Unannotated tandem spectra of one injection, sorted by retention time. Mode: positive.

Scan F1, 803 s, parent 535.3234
m/z 90.9759[11]  119.9513[9]  135.0104[10]  155.0317[11]  158.0613[9]  167.0070[11]  174.9978[10]  224.9124[12]  237.0051[9]  243.0850[10]  260.0879[12]  275.1602[10]  280.9047[10]  296.8273[11]  301.2193[10]  325.2180[13]  327.1533[10]  355.2574[10]  361.2174[14]  363.8032[10]  381.8013[14]  397.7727[9]  402.2617[10]  431.8118[10]  478.4702[10]  499.2951[10]  532.3132[12]  535.3221[100]

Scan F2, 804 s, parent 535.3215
m/z 90.9842[14]  121.0995[13]  125.0560[12]  162.9999[11]  167.9979[10]  178.9039[16]  184.9151[10]  185.7975[9]  185.9872[10]  226.9506[9]  251.2361[12]  255.0600[15]  297.1121[10]  300.9738[10]  302.2225[10]  310.2831[10]  357.1565[10]  399.0432[11]  401.1326[12]  410.1795[11]  419.1786[11]  434.0503[11]  449.8218[12]  469.8135[10]  487.3567[11]  489.3336[13]  533.2949[10]  535.3256[100]

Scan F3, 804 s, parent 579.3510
m/z 90.9755[22]  134.0606[10]  160.0045[13]  177.0104[10]  183.0626[12]  202.0781[10]  249.0315[11]  273.0870[10]  299.1304[11]  299.1957[10]  305.0977[9]  327.2263[12]  331.0885[12]  344.1724[10]  344.2277[18]  373.2233[11]  379.3220[10]  408.2813[10]  409.2299[10]  413.0941[11]  415.1670[10]  442.1976[10]  443.2099[12]  445.2001[12]  447.2031[12]  533.3572[11]  577.3338[10]  579.3491[100]

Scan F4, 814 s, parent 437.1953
m/z 136.9953[21]  158.9621[13]  159.0104[12]  162.9933[12]  165.9277[12]  213.1107[11]  217.0319[11]  224.0968[13]  226.9988[12]  239.0485[12]  240.0454[11]  241.0382[11]  255.0582[13]  276.1974[11]  278.8601[13]  286.1171[11]  323.0679[15]  323.1608[11]  325.2225[13]  327.1398[12]  327.2285[15]  332.1815[12]  332.9834[11]  340.1572[17]  360.1575[14]  367.2128[12]  418.2760[13]  437.1930[100]

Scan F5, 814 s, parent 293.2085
m/z 92.9556[9]  99.8547[9]  111.1195[8]  115.9637[100]  116.9722[7]  117.9586[62]  119.9581[7]  122.9663[8]  127.9674[8]  128.9634[11]  131.9378[10]  133.9767[13]  135.9717[9]  151.9437[8]  158.9619[10]  192.0108[9]  207.1771[7]  211.9479[10]  213.9466[8]  219.1221[8]  224.2516[8]  231.9497[7]  247.1474[9]  248.2330[8]  251.2521[7]  254.2856[8]  262.2379[7]  291.1833[8]

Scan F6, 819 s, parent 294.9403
m/z 90.9806[12]  97.8564[8]  115.9657[100]  117.9601[62]  119.9553[15]  121.9501[8]  125.9627[9]  133.9789[20]  135.9730[9]  148.9612[10]  151.1020[7]  153.0707[9]  158.9656[9]  199.0829[11]  201.0935[8]  211.9480[16]  213.9485[12]  222.0987[8]  225.0743[8]  229.0644[7]  229.9607[17]  231.9525[8]  247.9703[7]  250.9657[9]  254.2771[9]  255.2862[9]  265.1565[7]  293.1137[7]

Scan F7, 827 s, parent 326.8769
m/z 116.9715[13]  117.9593[21]  126.9657[13]  127.9715[12]  128.9599[13]  133.9786[15]  135.0843[14]  148.9610[12]  158.9704[20]  176.8567[13]  192.8703[23]  204.8595[15]  210.8843[31]  212.8752[13]  215.8891[39]  221.1094[12]  228.8939[16]  230.8632[26]  233.9016[100]  234.8993[12]  235.8932[18]  236.8980[13]  238.8799[48]  241.8744[15]  243.8862[37]  257.0797[13]  261.8970[22]  262.9026[13]

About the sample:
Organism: Mus musculus
Instrument: maXis
Method: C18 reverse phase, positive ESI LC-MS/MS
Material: feces
